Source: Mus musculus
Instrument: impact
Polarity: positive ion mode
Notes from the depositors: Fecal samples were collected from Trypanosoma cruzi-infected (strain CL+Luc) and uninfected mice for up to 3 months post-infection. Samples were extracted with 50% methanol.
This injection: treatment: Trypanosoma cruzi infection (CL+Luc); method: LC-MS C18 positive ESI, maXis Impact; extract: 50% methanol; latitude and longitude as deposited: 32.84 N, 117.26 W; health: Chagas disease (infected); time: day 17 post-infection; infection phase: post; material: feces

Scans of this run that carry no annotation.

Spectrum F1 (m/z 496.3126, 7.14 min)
Large | 496.3124
Small | 116.0740, 117.0947, 124.0428, 131.0760, 155.0130, 175.1343, 184.0761, 389.2110, 460.3051, 460.7972, 467.3080, 493.3194, 494.3144

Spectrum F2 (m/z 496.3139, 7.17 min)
Large | 496.3136
Small | 99.0875, 117.0925, 124.0440, 155.0145, 331.1737, 389.2170, 433.2624, 447.2554, 460.3074, 467.3110, 467.8150, 494.3086, 494.3484

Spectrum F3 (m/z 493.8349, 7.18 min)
Large | 107.0898, 116.0747, 117.0963, 155.0138, 175.1323, 184.0765, 331.1809, 447.2547, 460.3055, 460.8026, 467.3150, 467.8007, 491.2771, 491.3208

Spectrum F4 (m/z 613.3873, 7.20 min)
Large | 131.0741, 577.3781, 577.8789, 613.3860
Small | 103.0788, 117.0936, 189.1142, 201.0984, 230.1188, 259.1396, 288.1643, 578.3776, 610.3633, 611.3674

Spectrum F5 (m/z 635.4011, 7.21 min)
Large | 131.0744, 339.2234, 357.2334, 375.2436, 599.3907, 635.4007
Small | 103.0803, 321.2130, 335.1912, 353.2019, 355.2191, 358.2370, 599.8931, 600.3946

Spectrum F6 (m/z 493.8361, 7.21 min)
Large | 116.0755, 117.0972, 121.1037, 155.0149, 184.0753, 331.1745, 357.2319, 389.2154, 467.3107, 467.8147, 468.3102, 491.2825, 491.3306, 492.2752

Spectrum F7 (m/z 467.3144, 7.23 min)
Large | 317.2473, 467.3143
Small | 151.0789, 167.1143, 318.2511, 319.2607, 339.2223, 357.2341, 464.3051, 465.2949

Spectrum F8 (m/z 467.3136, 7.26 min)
Large | 467.3134
Small | 149.1002, 151.0794, 152.0817, 315.2370, 317.2489, 318.2497, 321.2129, 339.2206, 357.2311, 375.2363, 464.3035, 465.2279, 465.2983

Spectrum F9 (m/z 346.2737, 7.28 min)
Large | 346.2740
Small | 345.2414

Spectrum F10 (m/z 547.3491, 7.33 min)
Large | 547.3485
Small | 103.0435, 117.0946, 131.0744, 175.1372, 184.0769, 375.1984, 433.2418, 487.2823, 491.2876, 511.3349, 511.8373, 518.3399, 518.8440

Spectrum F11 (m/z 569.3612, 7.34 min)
Large | 569.3615
Small | 117.0951, 131.0753, 165.0942, 175.1367, 255.1580, 361.1816, 419.2274, 477.2696, 533.3492, 533.8533, 535.3148, 540.3647, 540.8571

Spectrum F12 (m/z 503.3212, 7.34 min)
Large | 467.3112, 467.8140, 503.3216
Small | 122.0307, 131.0745, 201.0996, 467.7596, 468.3148, 468.8134, 500.3912, 501.3545

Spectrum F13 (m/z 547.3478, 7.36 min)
Large | 547.3475
Small | 103.0437, 104.1128, 117.0955, 184.0767, 317.1607, 375.2035, 433.2448, 487.2815, 491.2814, 511.3362, 511.8379, 518.3409, 518.8415

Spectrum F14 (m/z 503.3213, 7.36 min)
Large | 467.3101, 467.8122, 501.3527, 503.3210
Small | 122.0323, 129.0730, 131.0737, 194.1100, 201.0975, 403.2352, 468.3155, 468.8148, 500.3338, 500.3774

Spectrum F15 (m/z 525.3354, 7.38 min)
Large | 104.1115, 184.0764, 525.3339
Small | 86.1022, 125.0034, 185.0796, 341.3081, 455.3355, 489.3276, 496.3336, 496.8358

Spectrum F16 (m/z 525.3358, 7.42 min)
Large | 184.0767, 525.3350
Small | 104.1118, 125.0016, 185.0796, 331.1777, 341.3077, 389.2191, 447.2554, 489.3258, 489.8271, 496.3295, 496.8324

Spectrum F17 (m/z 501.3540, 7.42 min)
Large | 467.3091, 501.3557
Small | 117.0955, 123.1210, 131.0745, 175.1396, 201.0983, 230.1212, 467.8116, 468.3128, 498.3535, 499.3342, 499.3742

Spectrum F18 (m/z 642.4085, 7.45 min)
Large | 321.2418, 346.2739, 606.3976, 642.4082
Small | 131.0750, 339.2225, 343.2242, 347.2755, 357.2320, 375.2394, 469.3689, 606.9000, 607.4023, 639.4855

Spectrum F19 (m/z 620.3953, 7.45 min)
Large | 131.0746, 321.2419, 584.3842, 584.8862, 620.3949
Small | 103.0796, 117.0967, 175.1363, 189.1173, 230.1192, 322.2441, 585.3898, 617.3943, 617.4456

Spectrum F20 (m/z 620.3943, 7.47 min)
Large | 584.3831, 620.3939
Small | 103.0810, 117.0938, 131.0743, 175.1383, 201.1006, 321.2429, 353.2036, 357.2525, 371.2154, 584.8873, 585.3870, 617.4507

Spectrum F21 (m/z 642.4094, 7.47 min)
Large | 642.4078
Small | 103.0781, 117.0952, 131.0741, 321.2426, 339.2214, 343.2250, 346.2738, 357.2329, 469.3644, 606.3964, 606.8973, 607.4009, 613.4052

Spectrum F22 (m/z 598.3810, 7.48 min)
Large | 562.3700, 598.3810
Small | 103.0795, 117.0953, 131.0740, 133.1060, 175.1349, 189.1100, 230.1212, 299.2570, 313.2006, 327.1810, 562.8720, 563.3698

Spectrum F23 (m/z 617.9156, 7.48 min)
Large | 99.0843, 103.0788, 117.0948, 131.0742, 175.1355, 233.1776, 321.2446, 579.3354, 584.3776, 584.8850, 585.3863, 591.3926, 591.8956, 616.3712

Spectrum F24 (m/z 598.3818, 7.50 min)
Large | 598.3817
Small | 103.0429, 117.0955, 131.0735, 175.1363, 279.2349, 299.2610, 313.2012, 562.3708, 562.8727, 563.3734, 569.3716, 569.8778, 595.3649

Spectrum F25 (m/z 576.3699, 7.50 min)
Large | 576.3679
Small | 99.0844, 103.0421, 103.0790, 117.0951, 131.0763, 175.1373, 233.1793, 540.3580, 540.8611, 541.3646, 541.8608, 547.8638, 573.3590

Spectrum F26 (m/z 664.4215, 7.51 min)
Large | 664.4207
Small | 117.0950, 131.0747, 175.1360, 233.1785, 319.1384, 383.2094, 628.3943, 628.8865, 635.4176, 635.9141, 661.4208, 661.4612, 662.4582

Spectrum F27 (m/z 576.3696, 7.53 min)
Large | 576.3682
Small | 103.0427, 117.0960, 131.0742, 175.1367, 313.2004, 375.1984, 433.2441, 540.3559, 540.8623, 541.3615, 547.3688, 547.8677, 573.3397

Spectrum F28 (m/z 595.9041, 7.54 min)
Large | 103.0441, 117.0949, 131.0743, 175.1359, 233.1788, 361.1849, 419.2259, 477.2687, 535.3091, 562.3716, 562.8633, 569.3775, 569.8798, 594.3505

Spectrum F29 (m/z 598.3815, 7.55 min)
Large | 598.3817
Small | 103.0433, 117.0945, 175.1372, 361.1849, 419.2262, 477.2660, 535.3099, 562.3753, 562.8717, 569.3789, 569.8797, 593.3562, 595.4568

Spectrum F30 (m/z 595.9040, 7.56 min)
Large | 103.0436, 117.0956, 157.1087, 175.1378, 361.1870, 419.2217, 477.2708, 535.3113, 562.3704, 562.8693, 569.3776, 569.8777, 593.3485, 594.3508

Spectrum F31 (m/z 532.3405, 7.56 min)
Large | 496.3304, 496.8336, 532.3419
Small | 117.0948, 131.0743, 175.1385, 230.1194, 389.2525, 497.3331, 497.8344

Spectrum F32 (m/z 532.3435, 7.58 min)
Large | 496.3336, 496.8340, 532.3434
Small | 131.0748, 201.0989, 497.3347

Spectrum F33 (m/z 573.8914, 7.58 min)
Large | 103.0436, 117.0956, 131.0735, 175.1357, 276.0671, 313.1996, 375.2003, 389.2513, 433.2421, 491.2825, 540.3622, 547.3702, 547.8738, 549.3212

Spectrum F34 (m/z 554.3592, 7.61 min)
Large | 554.3558
Small | 87.0499, 99.0848, 115.0783, 117.0954, 131.0746, 175.1351, 331.1754, 389.2132, 505.2985, 518.3404, 518.8454, 525.3553, 525.8535

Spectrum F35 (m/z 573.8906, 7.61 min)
Large | 117.0956, 157.1253, 161.0850, 175.1379, 253.2188, 317.1588, 375.2031, 433.2379, 491.2830, 540.3549, 547.3624, 547.8641, 548.3664, 549.3266

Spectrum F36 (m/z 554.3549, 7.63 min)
Large | 554.3561
Small | 87.0495, 117.0959, 131.0735, 175.1360, 331.1730, 389.2175, 389.2547, 447.2648, 505.2924, 518.3440, 518.8470, 525.3505, 525.8568

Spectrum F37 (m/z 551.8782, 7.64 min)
Large | 87.0496, 117.0588, 117.0945, 131.0778, 175.1371, 331.1728, 331.2061, 389.2145, 447.2501, 487.3240, 518.3474, 518.8461, 525.3536, 525.8483

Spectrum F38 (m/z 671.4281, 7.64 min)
Large | 131.0746, 635.4216, 671.4294
Small | 103.0788, 115.0825, 117.0949, 175.1337, 189.1165, 259.1395, 279.2354, 635.9202, 636.4294, 668.4034, 669.4358

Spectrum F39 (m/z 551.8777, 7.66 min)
Large | 117.0600, 117.0943, 131.0743, 233.1773, 255.1593, 331.1709, 389.2167, 447.2640, 505.3068, 518.3498, 525.3550, 525.8595, 526.3547, 550.3196

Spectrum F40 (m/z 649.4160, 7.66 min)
Large | 131.0744, 613.4020, 649.4151
Small | 103.0786, 117.0948, 132.0766, 189.1164, 333.2470, 335.2598, 336.2582, 613.9080, 614.4093, 646.4103, 647.4437

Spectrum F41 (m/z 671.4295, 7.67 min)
Large | 671.4285
Small | 117.0958, 131.0744, 157.1264, 175.1365, 189.1161, 233.1771, 279.2322, 313.2019, 357.2468, 635.4181, 635.9246, 636.4208, 643.4279

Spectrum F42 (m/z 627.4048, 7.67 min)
Large | 131.0745, 591.3907, 627.4028
Small | 103.0807, 117.0938, 175.1364, 313.2063, 327.1789, 591.8945, 592.3997, 592.8990, 623.8712, 624.3703, 625.4081

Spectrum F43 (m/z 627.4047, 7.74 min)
Large | 627.4037
Small | 99.0837, 103.0436, 117.0955, 175.1369, 313.1992, 335.1897, 419.2284, 477.2730, 535.3091, 591.3969, 591.8969, 593.3455, 598.4044

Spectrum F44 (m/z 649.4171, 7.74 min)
Large | 649.4160
Small | 103.0448, 117.0952, 175.1351, 186.1297, 233.1774, 335.2585, 347.1676, 405.2121, 463.2517, 579.3394, 613.4015, 620.4150, 620.9128

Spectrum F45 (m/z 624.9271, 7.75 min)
Large | 103.0436, 117.0951, 131.0753, 175.1371, 186.1266, 233.1777, 303.1446, 361.1823, 419.2261, 477.2675, 535.3091, 598.4009, 598.9050, 622.0305

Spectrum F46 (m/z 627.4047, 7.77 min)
Large | 627.4041
Small | 103.0426, 117.0957, 175.1363, 233.1801, 361.1863, 389.2532, 419.2264, 477.2718, 535.3073, 591.3926, 593.3521, 598.3992, 598.9042

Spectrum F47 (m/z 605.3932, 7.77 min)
Large | 605.3911
Small | 87.0500, 117.0956, 165.0964, 175.1354, 233.1776, 375.2026, 389.2541, 433.2421, 491.2854, 549.3257, 569.3781, 576.3908, 576.8920

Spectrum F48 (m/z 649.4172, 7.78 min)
Large | 335.2590, 649.4174
Small | 103.0434, 117.0946, 131.0760, 175.1389, 336.2628, 463.2525, 471.3827, 579.3371, 620.4125, 620.9166, 637.3764, 647.4512

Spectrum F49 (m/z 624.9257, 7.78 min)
Large | 103.0426, 117.0958, 175.1384, 263.2394, 295.2674, 313.2010, 361.1856, 419.2282, 477.2726, 591.8927, 593.3523, 598.4006, 621.4194, 622.0329

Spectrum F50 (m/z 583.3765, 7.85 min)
Large | 583.3765
Small | 117.0581, 117.0957, 175.1354, 233.1770, 313.2022, 331.1766, 389.2138, 447.2610, 505.2916, 554.3731, 554.8742, 555.3802, 563.3394

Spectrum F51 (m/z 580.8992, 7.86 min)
Large | 115.0802, 117.0605, 117.0943, 131.0741, 175.1375, 331.1767, 371.2396, 389.2145, 447.2615, 505.3021, 554.3765, 554.8737, 555.3738, 563.3477

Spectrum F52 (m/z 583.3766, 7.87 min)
Large | 583.3771
Small | 99.0877, 117.0588, 117.0942, 331.1737, 331.2088, 389.2178, 447.2607, 505.2979, 547.3714, 554.3790, 554.8787, 555.3802, 563.3394

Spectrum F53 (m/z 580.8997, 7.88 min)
Large | 99.0842, 117.0583, 117.0946, 175.1350, 331.1772, 389.2180, 389.2500, 447.2565, 505.3053, 547.3631, 554.3743, 554.8760, 555.3776, 563.3429

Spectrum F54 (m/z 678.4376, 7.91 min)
Large | 678.4371
Small | 99.0849, 117.0955, 131.0747, 157.1249, 175.1364, 186.1270, 233.1788, 347.1639, 405.2122, 637.3699, 642.4317, 642.9315, 649.4274

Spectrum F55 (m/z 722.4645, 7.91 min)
Large | 722.4627
Small | 99.0839, 115.0813, 117.0959, 131.0733, 157.1069, 175.1387, 180.0923, 233.1755, 255.1586, 377.1785, 389.2539, 667.3792, 693.4664

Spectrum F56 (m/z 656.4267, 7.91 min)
Large | 656.4229
Small | 117.0950, 131.0750, 147.0719, 175.1380, 186.1270, 361.1848, 477.2684, 620.4112, 620.9053, 627.4164, 627.9204, 651.3906, 653.4050

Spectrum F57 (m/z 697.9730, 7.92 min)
Large | 87.0489, 103.0435, 117.0965, 175.1351, 233.1783, 389.2545, 391.1921, 449.2405, 507.2788, 623.3644, 671.4557, 671.9525, 681.4101, 694.4604

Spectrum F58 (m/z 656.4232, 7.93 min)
Large | 656.4233
Small | 87.0492, 103.0430, 117.0962, 131.0736, 175.1362, 186.1287, 233.1750, 361.1841, 389.2505, 593.3525, 620.4114, 627.4240, 651.3978

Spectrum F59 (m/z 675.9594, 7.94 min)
Large | 103.0439, 115.0788, 117.0955, 157.1266, 175.1362, 186.1297, 233.1786, 389.2535, 405.2105, 463.2569, 637.3776, 649.4344, 672.4440, 672.9459

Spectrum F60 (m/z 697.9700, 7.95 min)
Large | 103.0427, 117.0947, 131.0746, 157.1083, 175.1370, 233.1787, 333.1564, 367.1950, 565.3182, 671.4492, 681.4088, 693.9692, 694.4611, 694.9717

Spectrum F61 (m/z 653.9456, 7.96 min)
Large | 99.0862, 103.0426, 117.0964, 157.1073, 175.1373, 205.1110, 233.1771, 361.1869, 389.2551, 419.2257, 593.3510, 627.4178, 627.9278, 651.3929

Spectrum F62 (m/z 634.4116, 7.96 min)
Large | 634.4112
Small | 87.0487, 99.0846, 108.0915, 117.0960, 131.0751, 175.1377, 313.1998, 375.2005, 389.2498, 433.2392, 491.2800, 549.3297, 605.4061

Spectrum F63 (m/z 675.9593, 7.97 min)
Large | 103.0436, 117.0954, 157.1052, 157.1268, 175.1352, 233.1769, 347.1710, 405.2089, 521.2941, 637.3792, 649.4322, 649.9341, 672.4505, 672.9513

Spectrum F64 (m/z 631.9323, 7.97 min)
Large | 87.0501, 99.0853, 103.0423, 117.0959, 131.0761, 175.1369, 186.1298, 375.2030, 433.2430, 447.2904, 491.2838, 605.4069, 607.3697, 630.3852

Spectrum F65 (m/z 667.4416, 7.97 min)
Large | 103.0424, 117.0954, 131.0741, 175.1359, 233.1774, 347.1703, 579.3320, 634.4123, 637.3815, 663.9163, 664.4116, 664.9118, 665.4218, 665.4961

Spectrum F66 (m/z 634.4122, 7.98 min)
Large | 634.4113
Small | 103.0436, 117.0965, 157.1074, 157.1251, 175.1368, 233.1776, 375.2029, 389.2556, 433.2454, 491.2820, 549.3295, 605.4077, 605.9123

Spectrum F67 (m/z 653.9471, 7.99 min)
Large | 103.0434, 117.0952, 175.1369, 186.1279, 361.1877, 389.2503, 419.2274, 477.2688, 535.3121, 593.3517, 627.4234, 650.4365, 650.9448, 651.3951

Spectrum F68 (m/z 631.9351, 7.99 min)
Large | 103.0433, 115.0799, 117.0962, 175.1367, 233.1798, 375.2008, 433.2403, 447.2906, 491.2861, 549.3274, 605.4104, 605.9095, 607.3692, 628.4167

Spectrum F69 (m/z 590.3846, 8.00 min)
Large | 554.3729, 554.8766, 555.3793, 590.3850
Small | 115.0811, 117.0956, 131.0759, 313.2041, 411.3644, 447.2967, 555.8752, 569.3220, 587.3860, 587.4326

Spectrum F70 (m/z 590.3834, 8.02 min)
Large | 554.3740, 554.8757, 590.3824
Small | 117.0952, 131.0739, 175.1355, 389.2506, 411.3690, 532.6849, 533.0292, 554.3096, 555.3782, 555.8730, 587.3867

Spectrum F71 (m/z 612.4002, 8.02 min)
Large | 612.3971
Small | 87.0479, 99.0849, 117.0599, 117.0961, 131.0744, 175.1375, 233.1774, 279.2298, 389.2188, 447.2645, 576.3872, 583.3953, 583.8982

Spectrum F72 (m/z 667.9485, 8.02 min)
Large | 99.0869, 103.0444, 115.0783, 117.0949, 131.0749, 175.1349, 233.1760, 579.3369, 634.4150, 634.9119, 664.4116, 664.9143, 665.4263, 665.4948

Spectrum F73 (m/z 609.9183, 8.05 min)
Large | 115.0790, 117.0956, 157.1261, 175.1354, 313.2001, 447.2585, 505.3015, 563.3444, 583.3954, 583.8932, 606.4122, 606.7223, 607.0624, 607.3871

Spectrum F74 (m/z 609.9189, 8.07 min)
Large | 87.0501, 117.0597, 117.0960, 157.1284, 175.1371, 326.2193, 389.2149, 447.2588, 505.2992, 563.3403, 583.3921, 583.8976, 606.4120, 607.3918

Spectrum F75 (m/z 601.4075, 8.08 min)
Large | 319.1969, 325.2144, 337.2073, 338.2105
Small | 115.0802, 117.0599, 117.0955, 175.1380, 355.2176, 389.2180, 447.2590, 505.3062, 563.3400, 598.3826

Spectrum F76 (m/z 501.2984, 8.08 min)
Large | 499.3418, 501.2992

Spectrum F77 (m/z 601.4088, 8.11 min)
Large | 319.1983, 325.2136, 337.2073, 338.2111
Small | 117.0601, 117.0956, 175.1377, 355.2178, 389.2197, 447.2570, 505.3008, 563.3402, 599.3806, 599.4326

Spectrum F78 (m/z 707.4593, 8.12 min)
Large | 707.4577
Small | 103.0438, 117.0957, 157.1071, 157.1237, 175.1358, 233.1780, 389.2552, 447.2947, 463.2528, 521.2957, 637.3718, 678.4506, 695.4218

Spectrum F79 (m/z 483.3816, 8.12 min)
Large | 481.2580, 481.3658, 483.3818
Small | 272.1070, 321.2763, 322.2810, 331.2629, 399.3208, 451.3615, 480.3195

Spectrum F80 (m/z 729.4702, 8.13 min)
Large | 729.4722
Small | 117.0951, 157.1076, 157.1274, 175.1367, 186.1284, 313.1983, 333.1551, 389.2516, 391.1957, 449.2402, 565.3190, 623.3559, 681.4039

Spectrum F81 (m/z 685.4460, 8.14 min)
Large | 685.4445
Small | 103.0436, 117.0952, 157.1080, 157.1253, 175.1366, 233.1786, 361.1849, 389.2526, 419.2262, 477.2693, 535.3116, 593.3497, 651.3943

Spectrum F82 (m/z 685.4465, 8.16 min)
Large | 685.4447
Small | 103.0441, 117.0956, 157.1063, 175.1367, 186.1279, 233.1777, 361.1878, 389.2515, 419.2260, 477.2686, 535.3105, 593.3524, 651.3978

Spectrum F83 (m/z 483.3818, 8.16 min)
Large | 481.3664, 483.3823
Small | 321.2784, 451.3578, 453.3699, 454.3784, 480.3513, 481.2586

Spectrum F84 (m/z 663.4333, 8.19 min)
Large | 663.4332
Small | 103.0444, 117.0958, 157.1257, 175.1375, 233.1790, 375.1983, 389.2523, 433.2433, 491.2848, 549.3260, 607.3684, 634.4330, 661.4716

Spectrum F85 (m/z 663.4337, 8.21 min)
Large | 663.4322
Small | 103.0440, 117.0956, 175.1368, 233.1774, 375.2010, 433.2421, 447.2945, 491.2813, 549.3256, 607.3670, 634.4312, 634.9330, 661.4648

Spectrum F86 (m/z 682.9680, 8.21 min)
Large | 103.0430, 115.0802, 117.0959, 157.1068, 157.1272, 175.1362, 233.1777, 419.2273, 477.2687, 535.3126, 651.3953, 656.4384, 679.4597, 679.9624

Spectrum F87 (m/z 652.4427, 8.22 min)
Large | 117.0975, 175.1368, 337.2740, 338.2768, 375.1988, 491.2888, 549.3239, 607.3640, 648.9138, 649.4243
Small | 99.0857, 103.0436, 433.2401, 649.9214

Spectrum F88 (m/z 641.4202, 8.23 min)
Large | 641.4191
Small | 117.0595, 117.0965, 131.0756, 133.0890, 157.1264, 175.1350, 313.1965, 389.2201, 447.2487, 505.2984, 581.3849, 612.4146, 612.9196

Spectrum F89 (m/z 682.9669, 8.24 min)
Large | 87.0495, 99.0852, 115.0810, 117.0952, 131.0729, 175.1364, 233.1787, 419.2271, 535.3138, 593.3486, 679.4597, 679.9593, 680.4644, 681.4031

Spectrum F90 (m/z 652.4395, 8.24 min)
Large | 103.0444, 117.0952, 175.1360, 337.2741, 375.2025, 549.3254, 648.9117, 649.4070, 649.9055, 650.4116, 650.7427
Small | 433.2367, 596.3996, 619.4027

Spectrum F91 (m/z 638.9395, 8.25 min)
Large | 117.0589, 117.0955, 175.1360, 233.1774, 389.2168, 447.2581, 505.3044, 563.3421, 581.7208, 612.4153, 612.9165, 621.3925, 635.4217, 636.0685
